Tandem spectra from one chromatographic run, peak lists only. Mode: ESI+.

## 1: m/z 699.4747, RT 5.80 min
149.061/3 157.100/5 209.090/3 215.149/4 241.106/3 333.223/3 337.109/5 354.169/2 482.808/3 614.558/3 678.512/3 688.473/3 697.545/3 699.474/100

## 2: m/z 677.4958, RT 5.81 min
108.082/13 115.071/6 117.087/14 137.105/18 166.129/11 175.131/26 204.153/10 233.178/20 262.200/6 291.216/10 337.105/45 338.106/13 365.137/100 366.143/27

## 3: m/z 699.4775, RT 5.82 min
115.071/3 244.157/3 273.186/3 322.153/3 337.104/4 361.057/3 371.102/4 389.770/4 420.338/3 648.184/3 679.479/3 696.943/3 696.993/4 699.477/100

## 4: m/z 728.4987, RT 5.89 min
81.030/7 117.087/8 123.041/7 166.131/8 175.135/7 243.937/8 291.222/7 337.107/58 338.105/15 369.266/9 418.948/8 509.375/8 622.425/7 728.501/100

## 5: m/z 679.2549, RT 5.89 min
337.104/71 338.117/11 365.135/100 366.138/38

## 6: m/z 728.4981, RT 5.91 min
137.102/5 157.121/5 180.076/4 193.144/4 259.853/6 273.197/6 302.223/5 337.105/54 338.112/18 339.111/7 390.260/5 447.285/4 685.419/4 728.498/100

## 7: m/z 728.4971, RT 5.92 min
99.077/5 137.106/4 175.132/4 186.116/4 195.122/5 195.803/4 235.170/4 259.858/4 337.107/16 427.305/4 717.502/5 722.281/4 726.015/4 728.496/100

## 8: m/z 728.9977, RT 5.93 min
117.090/5 157.124/6 175.139/5 186.128/6 337.106/18 365.143/5 389.256/5 563.373/5 686.435/8 687.448/4 726.794/4 727.355/4 727.486/30 728.996/100

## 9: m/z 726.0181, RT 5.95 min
117.087/25 157.102/19 175.131/56 195.802/25 233.172/28 291.225/24 325.871/26 337.109/100 365.142/20 369.273/19 403.131/20 505.339/37 564.416/24 726.024/31

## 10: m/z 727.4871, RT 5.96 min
81.024/14 87.039/22 117.086/22 186.125/17 233.177/19 337.112/19 365.125/14 475.328/14 505.332/12 527.687/13 684.623/18 717.507/18 725.541/13 727.484/100

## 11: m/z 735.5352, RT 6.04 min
97.062/16 99.078/18 101.093/18 115.073/38 117.088/69 137.105/29 166.124/26 175.133/100 195.145/17 233.175/95 262.199/26 320.738/21 349.762/15 466.340/15

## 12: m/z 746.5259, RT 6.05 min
99.076/30 117.089/51 175.133/37 186.123/33 215.144/100 233.180/26 244.166/50 273.189/41 302.211/21 447.293/49 448.300/21 563.376/42 621.411/29 744.838/29

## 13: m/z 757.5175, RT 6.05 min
101.092/4 186.135/7 202.044/4 233.174/8 255.022/4 337.102/9 365.150/4 467.228/5 674.404/4 715.736/5 754.968/4 755.037/6 755.174/5 757.517/100

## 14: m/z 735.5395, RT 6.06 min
108.083/50 117.088/49 137.106/38 157.120/51 166.126/56 175.132/100 195.150/29 204.153/55 233.177/94 234.180/16 262.197/37 291.216/43 291.718/16 483.351/16

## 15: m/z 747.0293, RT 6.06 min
117.087/32 157.102/36 175.133/43 186.122/100 214.138/41 215.145/36 244.172/55 273.188/34 302.214/35 360.252/34 389.246/33 447.293/74 563.377/33 744.843/62

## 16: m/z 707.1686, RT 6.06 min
167.055/6 223.061/7 285.013/8 286.007/13 299.069/9 355.069/9 357.074/10 361.031/6 365.134/22 372.098/12 373.099/16 431.083/11 447.122/7 707.168/100

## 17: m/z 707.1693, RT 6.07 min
299.066/8 355.071/9 356.076/9 358.084/6 365.138/27 371.106/11 372.098/12 373.094/13 374.097/6 431.086/6 432.095/6 445.121/6 447.124/11 707.169/100

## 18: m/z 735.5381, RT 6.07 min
87.040/56 101.091/22 108.082/34 115.074/29 117.092/52 137.105/26 166.126/29 175.134/100 204.154/32 231.160/20 233.174/51 262.196/36 291.220/33 367.269/38

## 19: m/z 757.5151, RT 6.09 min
117.091/5 157.100/2 216.145/2 233.178/2 251.194/2 274.167/3 291.225/3 313.202/2 337.103/9 648.944/2 747.023/4 755.028/5 755.545/5 757.518/100

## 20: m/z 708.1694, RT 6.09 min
118.087/11 158.995/13 208.033/7 318.196/8 338.118/9 355.233/8 365.095/9 365.132/100 366.142/19 445.284/9 652.678/7 657.108/9 705.931/8 708.169/46

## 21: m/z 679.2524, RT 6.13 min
337.106/43 338.080/5 338.115/7 365.136/100 366.137/28

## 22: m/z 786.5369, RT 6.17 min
121.059/8 175.134/10 215.141/8 240.153/10 244.168/8 249.113/9 255.164/10 375.942/11 448.340/8 766.355/9 783.547/11 784.195/17 784.566/14 786.535/100

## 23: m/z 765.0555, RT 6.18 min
87.038/23 99.079/21 101.093/38 108.081/35 115.071/18 117.090/46 137.103/26 157.123/20 166.126/33 175.131/100 233.173/70 262.195/70 425.313/24 541.396/23

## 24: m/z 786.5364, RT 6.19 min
166.125/6 330.749/5 331.245/5 361.242/5 365.137/14 427.289/5 495.348/5 551.993/5 617.073/6 783.536/15 783.887/6 784.058/9 784.552/13 786.542/100

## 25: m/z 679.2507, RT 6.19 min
302.209/4 337.105/44 338.111/14 365.137/100 366.142/31

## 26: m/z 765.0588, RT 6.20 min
87.039/18 99.077/42 101.092/32 108.083/36 115.072/48 117.089/77 137.104/39 157.121/23 166.127/67 175.132/100 204.156/65 233.175/98 262.195/39 291.215/37

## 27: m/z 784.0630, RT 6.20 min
157.107/37 159.141/35 233.187/35 273.178/37 295.840/38 337.100/60 362.223/41 365.139/51 371.240/38 517.015/39 707.884/35 738.495/52 782.188/43 784.062/100

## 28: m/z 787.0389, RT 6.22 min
189.073/4 365.138/7 371.231/4 436.983/4 486.321/4 563.384/5 681.478/4 783.336/4 783.874/10 784.060/4 784.561/4 785.077/4 785.531/26 787.042/100

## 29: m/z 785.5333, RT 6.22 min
175.129/46 244.167/34 337.099/99 338.111/38 347.987/32 365.132/60 366.140/73 427.226/32 621.435/49 699.979/38 736.249/39 737.492/35 783.545/100 783.865/37

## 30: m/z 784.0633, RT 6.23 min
87.038/37 157.122/49 175.129/100 215.139/57 312.303/45 365.139/83 501.967/41 563.354/53 621.428/39 732.527/47 741.274/41 776.042/44 781.175/41 782.176/41

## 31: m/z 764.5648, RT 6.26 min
87.039/26 99.078/33 108.083/51 115.072/22 117.087/72 137.107/14 175.130/100 195.145/13 204.152/33 233.175/79 262.194/64 291.216/14 309.228/14 541.404/15

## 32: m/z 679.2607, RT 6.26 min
337.104/70 338.104/11 365.136/100 366.133/30 367.147/4 496.332/6

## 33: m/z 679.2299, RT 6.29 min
337.103/34 338.106/10 365.137/100 366.144/27 367.144/4

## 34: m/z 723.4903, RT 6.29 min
108.082/7 233.181/7 495.263/19 496.269/14 496.307/7 551.334/20 552.334/7 607.391/21 608.399/12 609.399/8 663.455/100 664.459/44 665.466/17 685.434/24

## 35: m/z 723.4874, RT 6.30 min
157.120/10 369.796/6 439.197/6 495.267/19 496.273/10 551.327/36 552.333/29 607.395/44 608.399/18 663.452/100 664.460/53 665.460/9 685.432/49 686.442/15

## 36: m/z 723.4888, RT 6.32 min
383.147/8 439.203/13 495.265/31 496.270/8 551.328/35 552.333/12 607.390/50 608.395/12 609.401/8 663.454/100 664.457/59 665.460/12 685.436/49 686.440/15

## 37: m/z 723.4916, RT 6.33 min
383.142/5 439.203/7 495.265/17 496.273/5 551.329/25 552.331/7 607.391/29 608.392/16 663.452/100 663.522/4 664.456/54 665.460/14 685.437/36 686.430/10

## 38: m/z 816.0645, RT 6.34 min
151.085/11 215.143/13 244.170/12 337.096/14 355.073/18 389.259/12 430.091/12 517.237/13 715.090/11 777.149/14 813.081/22 813.552/11 814.098/17 816.057/100

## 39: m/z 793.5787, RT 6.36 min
99.077/27 101.092/29 108.083/56 115.072/29 117.089/100 137.104/42 157.119/43 166.127/74 175.132/85 204.155/81 233.177/69 262.195/52 291.220/64 349.266/30

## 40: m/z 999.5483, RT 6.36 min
337.105/100 338.109/17 685.438/13 686.443/4

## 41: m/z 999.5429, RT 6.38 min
337.106/100 338.108/20 685.434/15 686.433/4

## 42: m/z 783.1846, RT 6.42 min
124.086/10 157.103/7 169.056/9 299.074/9 343.243/8 355.083/11 357.077/11 359.058/11 568.676/8 607.382/9 663.453/17 748.754/8 781.185/100 783.178/33

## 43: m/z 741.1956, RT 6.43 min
149.044/19 221.084/16 281.051/17 299.061/100 300.061/36 355.070/17 359.026/25 360.030/16 415.039/35 429.091/53 430.088/16 503.109/58 504.113/24 505.112/16

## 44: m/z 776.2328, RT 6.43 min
223.062/26 297.085/35 299.062/61 300.069/24 341.020/28 355.074/77 356.067/31 371.101/100 372.106/38 373.094/24 429.088/27 445.124/55 446.122/33 504.103/23

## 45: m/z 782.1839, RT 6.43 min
287.010/17 299.069/16 301.060/24 325.985/17 337.106/30 338.107/15 355.073/17 357.076/33 360.034/17 373.094/31 429.088/16 431.085/24 765.247/16 782.184/100

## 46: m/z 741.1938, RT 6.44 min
239.094/29 281.054/26 299.060/100 300.061/26 355.070/49 359.031/32 415.035/23 416.036/20 429.089/38 430.097/28 431.087/26 503.106/55 504.106/69 505.107/25

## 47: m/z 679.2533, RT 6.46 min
337.104/42 338.109/16 365.137/100 366.142/35 367.137/6 607.398/4 663.447/7

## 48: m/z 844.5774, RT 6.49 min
118.093/8 166.124/5 244.159/6 316.706/5 337.102/11 362.787/5 365.136/11 389.250/9 534.452/7 549.006/5 563.371/8 842.113/5 842.601/14 844.577/100

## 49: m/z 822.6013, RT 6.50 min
101.093/23 108.084/36 115.073/26 117.088/39 137.106/19 157.118/16 175.132/75 195.149/37 204.152/23 233.173/100 262.195/41 291.218/71 320.240/21 349.258/30

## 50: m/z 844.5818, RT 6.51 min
117.090/9 137.108/7 158.110/7 159.150/7 233.175/7 337.105/17 447.289/9 451.978/8 679.459/9 705.266/10 785.938/7 842.133/8 842.613/16 844.577/100

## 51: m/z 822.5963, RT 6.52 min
108.083/17 115.073/27 117.088/100 137.105/28 157.122/21 159.140/23 166.128/22 175.133/43 195.154/22 204.155/46 233.173/72 262.199/32 291.218/44 349.255/20

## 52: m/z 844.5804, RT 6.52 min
224.165/4 316.248/4 337.115/5 398.272/4 476.823/4 486.274/4 537.667/4 725.064/4 766.386/4 794.868/4 806.446/4 841.573/5 842.103/9 844.581/100

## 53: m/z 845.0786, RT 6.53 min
204.161/5 281.186/4 368.235/4 446.121/4 447.336/6 564.466/5 831.004/5 834.591/4 842.094/7 842.603/6 842.682/5 843.125/6 843.567/15 845.082/100

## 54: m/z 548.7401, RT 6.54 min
99.076/24 101.094/13 108.083/100 117.085/42 137.105/23 175.131/32 175.149/14 177.141/18 233.171/20 323.138/20 337.099/26 367.277/12 376.793/14 494.029/17

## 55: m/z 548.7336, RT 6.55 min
99.073/46 108.083/82 111.119/36 117.087/100 118.031/24 137.103/31 166.129/39 175.131/52 197.076/26 231.158/28 275.099/24 305.141/68 337.107/62 359.197/38

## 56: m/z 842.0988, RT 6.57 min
175.130/37 177.123/41 244.162/35 325.179/50 389.260/37 393.253/41 410.224/41 503.321/41 563.390/37 622.397/33 781.481/34 797.545/34 838.209/39 842.104/100

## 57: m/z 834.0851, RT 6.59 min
175.132/26 186.127/50 215.147/58 244.164/22 273.187/100 302.209/36 331.207/23 337.112/29 389.249/24 505.339/31 563.383/46 621.411/26 679.460/23 737.493/24

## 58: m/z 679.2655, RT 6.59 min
337.106/47 338.110/17 339.112/7 365.136/100 366.137/17 551.322/4 583.419/4

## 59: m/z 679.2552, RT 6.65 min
337.107/37 338.110/7 365.138/100 366.144/18

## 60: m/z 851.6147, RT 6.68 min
87.040/11 99.077/12 101.090/14 115.073/25 117.087/15 137.108/18 166.124/32 175.133/100 195.146/22 233.176/54 253.190/11 291.223/17 320.237/28 542.385/11

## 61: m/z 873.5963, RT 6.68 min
116.075/14 117.089/11 157.102/11 273.194/12 297.231/13 481.282/13 487.320/16 767.563/12 794.392/14 829.958/13 867.664/13 871.122/32 871.623/15 873.603/100

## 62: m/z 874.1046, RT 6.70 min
117.086/6 125.066/6 145.964/6 157.097/8 166.106/6 539.065/7 563.386/9 679.462/8 843.387/7 871.589/6 871.640/9 872.119/11 872.584/10 874.105/100

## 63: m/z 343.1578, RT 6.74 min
105.029/7 127.975/6 163.075/100 164.079/25 187.975/7 207.117/7 229.069/8 237.895/8 266.876/7 286.018/7 299.882/7 300.904/9 320.009/8 341.273/16

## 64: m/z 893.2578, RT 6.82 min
117.091/18 149.042/20 299.061/52 355.073/100 356.071/51 357.065/45 359.031/24 371.099/69 372.105/28 373.091/18 374.105/19 429.092/32 445.121/56 446.124/20

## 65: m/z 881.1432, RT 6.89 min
99.074/36 108.083/22 117.085/25 157.121/19 166.129/23 175.131/100 204.152/35 233.177/77 262.198/51 291.218/30 349.265/25 425.324/22 523.382/20 597.425/21

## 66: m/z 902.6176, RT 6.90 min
159.133/8 247.814/7 352.212/8 432.838/6 465.340/7 679.458/6 725.344/5 780.559/6 815.755/5 822.642/6 893.157/6 900.125/13 900.642/8 902.624/100

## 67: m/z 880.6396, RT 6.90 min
115.072/25 117.088/73 137.104/49 157.122/30 159.136/18 166.126/57 175.134/100 204.152/22 215.167/19 233.171/30 262.196/27 291.215/47 291.715/19 483.356/17

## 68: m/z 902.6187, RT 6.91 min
235.163/8 273.192/6 292.051/5 302.199/5 360.755/5 370.267/7 506.381/5 637.274/5 795.556/9 895.248/7 900.149/18 900.615/7 900.667/6 902.622/100

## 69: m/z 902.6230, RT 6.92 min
117.089/4 186.131/7 251.143/6 351.143/5 360.257/6 391.306/8 563.388/6 604.416/4 756.451/5 795.526/8 876.015/5 900.133/14 900.632/10 902.621/100

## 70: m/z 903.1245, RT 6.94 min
154.056/7 273.189/6 302.709/6 389.248/7 399.066/6 737.499/6 838.035/9 896.760/6 900.186/8 900.675/7 900.792/7 901.145/14 901.615/7 903.125/100

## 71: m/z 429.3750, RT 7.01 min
163.110/10 165.090/19 166.092/11 208.966/8 219.142/19 247.167/10 267.076/7 270.878/8 292.164/8 373.316/8 380.740/11 383.387/10 427.316/8 429.376/100

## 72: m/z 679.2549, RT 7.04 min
243.106/4 337.104/48 338.107/7 365.136/100 366.142/29 367.143/9

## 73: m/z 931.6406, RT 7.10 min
159.988/11 253.899/8 291.224/8 326.999/9 331.219/9 339.141/12 369.254/9 371.102/9 785.128/10 800.563/15 814.868/10 829.132/9 849.112/10 931.634/100

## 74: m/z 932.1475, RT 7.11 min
137.109/11 206.143/17 233.175/6 337.256/7 355.067/7 357.078/8 464.774/6 478.036/6 742.907/8 929.167/34 929.668/10 929.878/10 930.173/18 932.150/100

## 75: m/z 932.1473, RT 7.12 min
131.068/12 159.131/12 215.151/34 357.062/14 389.255/12 539.275/13 851.575/18 924.152/13 929.141/26 929.655/31 930.178/21 930.250/13 930.428/18 932.150/100

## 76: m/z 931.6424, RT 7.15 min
159.081/7 233.177/9 315.097/7 331.235/9 621.423/8 738.509/11 761.602/7 795.544/7 826.747/8 929.155/22 929.237/7 929.658/19 930.087/8 931.637/100

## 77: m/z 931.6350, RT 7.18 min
166.130/8 203.096/12 206.137/8 305.169/13 548.895/11 561.339/10 737.484/9 868.562/8 880.649/10 905.832/9 921.198/21 929.175/11 929.661/9 931.640/100

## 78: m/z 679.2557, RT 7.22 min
337.105/44 338.108/8 365.137/100 366.143/30

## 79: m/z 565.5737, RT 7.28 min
204.868/12 281.296/24 282.282/48 284.288/13 299.305/9 310.316/34 311.311/18 327.336/29 391.404/9 507.404/8 538.397/8 563.362/12 563.597/8 565.566/100

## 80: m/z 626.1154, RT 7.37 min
243.942/5 245.939/5 622.029/15 623.031/100 624.034/20

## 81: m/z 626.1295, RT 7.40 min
541.007/4 622.027/15 623.031/100 624.035/16

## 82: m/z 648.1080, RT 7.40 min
337.104/100 338.113/9 648.104/18

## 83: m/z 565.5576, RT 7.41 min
209.119/10 237.110/18 281.296/29 282.279/100 283.283/23 299.308/15 309.324/12 310.310/86 311.315/18 312.325/5 327.336/23 328.347/5 507.397/6 563.465/7

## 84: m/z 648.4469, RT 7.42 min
337.107/100 338.109/10 648.446/16

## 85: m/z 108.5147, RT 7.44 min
93.052/100

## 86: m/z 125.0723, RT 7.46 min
83.054/19 84.042/31 93.939/10 97.076/10 101.945/20 102.939/11 108.052/10 115.960/100 116.967/49 117.948/11 119.937/9

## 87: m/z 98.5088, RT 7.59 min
77.997/9 78.994/8 82.994/7 87.000/100 88.001/11 90.937/10 96.007/33 97.006/41

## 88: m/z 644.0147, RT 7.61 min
105.023/72 232.929/80 381.823/85 473.724/72 480.214/100 522.702/80 545.073/85 554.382/100 560.727/92 571.084/82 579.666/82 599.661/75 602.060/92 609.651/82

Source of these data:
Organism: Homo sapiens
MS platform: maXis
Study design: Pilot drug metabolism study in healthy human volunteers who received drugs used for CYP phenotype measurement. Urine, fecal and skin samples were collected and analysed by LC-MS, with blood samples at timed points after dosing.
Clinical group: healthy
Material: feces
Data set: DrugMetabolism
Repository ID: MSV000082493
